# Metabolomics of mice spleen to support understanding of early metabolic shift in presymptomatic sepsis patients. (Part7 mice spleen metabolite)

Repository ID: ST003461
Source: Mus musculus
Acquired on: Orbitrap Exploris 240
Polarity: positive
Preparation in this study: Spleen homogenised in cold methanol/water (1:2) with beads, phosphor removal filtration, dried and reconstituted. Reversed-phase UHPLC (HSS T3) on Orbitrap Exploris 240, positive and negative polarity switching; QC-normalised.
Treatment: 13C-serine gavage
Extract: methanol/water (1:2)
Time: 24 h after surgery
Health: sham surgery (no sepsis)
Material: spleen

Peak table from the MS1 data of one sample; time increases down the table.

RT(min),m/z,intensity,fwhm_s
4.39,477.170,1.1e6,3
4.39,250.080,1.1e6,4
4.39,619.397,9.9e5,3
4.39,453.173,8.8e5,3
4.39,246.145,8.3e5,4
4.39,618.896,7.6e5,3
4.39,317.218,7.1e5,3
4.39,274.187,6.8e5,3
4.39,495.719,6.1e5,3
4.39,403.230,5.2e5,3
4.39,635.399,4.8e5,3
4.39,445.720,4.6e5,3
4.39,247.075,4.5e5,3
4.39,491.193,4.2e5,3
4.39,495.317,4.0e5,3
4.39,499.195,3.8e5,3
4.39,113.048,3.6e5,3
4.39,329.721,3.4e5,3
4.39,635.599,3.2e5,3
4.39,495.920,3.0e5,3
4.39,825.526,2.9e5,3
4.39,705.441,2.6e5,3
4.39,824.858,2.5e5,2
4.40,80.049,1.8e6,24
4.40,347.229,1.2e6,3
4.40,269.113,9.5e5,3
4.40,201.123,3.6e5,3
4.40,755.223,3.3e5,2
4.40,604.179,3.3e5,3
4.40,603.980,2.8e5,3
4.40,444.208,2.7e5,3
4.41,136.076,2.5e6,3
4.41,584.294,1.0e6,2
4.41,123.044,7.7e5,3
4.41,507.991,7.4e5,3
4.41,147.044,6.6e5,3
4.41,282.006,5.5e5,3
4.41,119.049,3.2e5,3
4.43,383.204,2.6e6,3
4.43,217.118,2.4e6,16
4.43,272.124,1.1e6,3
4.43,472.288,9.2e5,2
4.43,271.140,7.8e5,3
4.43,602.844,7.6e5,2
4.43,227.102,4.7e5,11
4.43,402.231,4.2e5,3
4.43,641.887,3.3e5,3
4.43,515.294,3.2e5,2
4.43,223.075,2.7e5,3
4.44,187.108,2.5e6,3
4.44,590.370,1.3e6,3
4.44,587.123,1.1e6,3
4.44,361.245,9.3e5,3
4.44,134.081,9.1e5,3
4.44,586.872,8.5e5,3
4.44,393.916,8.4e5,3
4.44,629.992,7.9e5,3
4.44,629.791,7.9e5,3
4.44,786.986,5.1e5,3
4.44,737.354,5.0e5,2
4.44,279.677,4.8e5,3
4.44,469.699,4.6e5,3
4.44,630.192,4.6e5,4
4.44,144.066,4.5e5,4
4.44,629.590,4.4e5,3
4.44,469.900,4.0e5,3
4.44,525.161,3.7e5,3
4.44,524.994,3.5e5,3
4.44,656.018,3.1e5,2
4.44,587.625,3.0e5,3
4.44,656.222,2.6e5,3
4.45,104.053,1.6e6,3
4.45,258.181,1.4e6,3
4.45,310.522,1.3e6,3
4.45,233.113,1.1e6,3
4.45,158.154,8.1e5,3
4.45,465.280,7.8e5,3
4.45,491.905,6.4e5,3
4.45,665.662,6.0e5,3
4.45,618.880,4.3e5,3
4.45,412.923,4.1e5,3
4.45,665.913,3.4e5,3
4.45,622.651,2.7e5,3
4.46,345.225,1.5e6,3
4.46,219.098,1.2e6,3
4.46,331.209,8.5e5,2
4.46,276.119,7.3e5,3
4.46,614.109,6.3e5,3
4.46,655.331,3.7e5,3
4.46,716.627,3.2e5,3
4.46,716.459,3.0e5,3
4.46,637.855,2.7e5,3
4.47,614.252,6.1e5,3
4.47,614.395,4.3e5,3
4.47,222.656,3.9e5,3
4.47,636.912,3.6e5,3
4.47,614.539,3.6e5,3
4.47,727.899,2.7e5,3
4.47,705.180,2.6e5,3
4.47,613.966,2.5e5,4
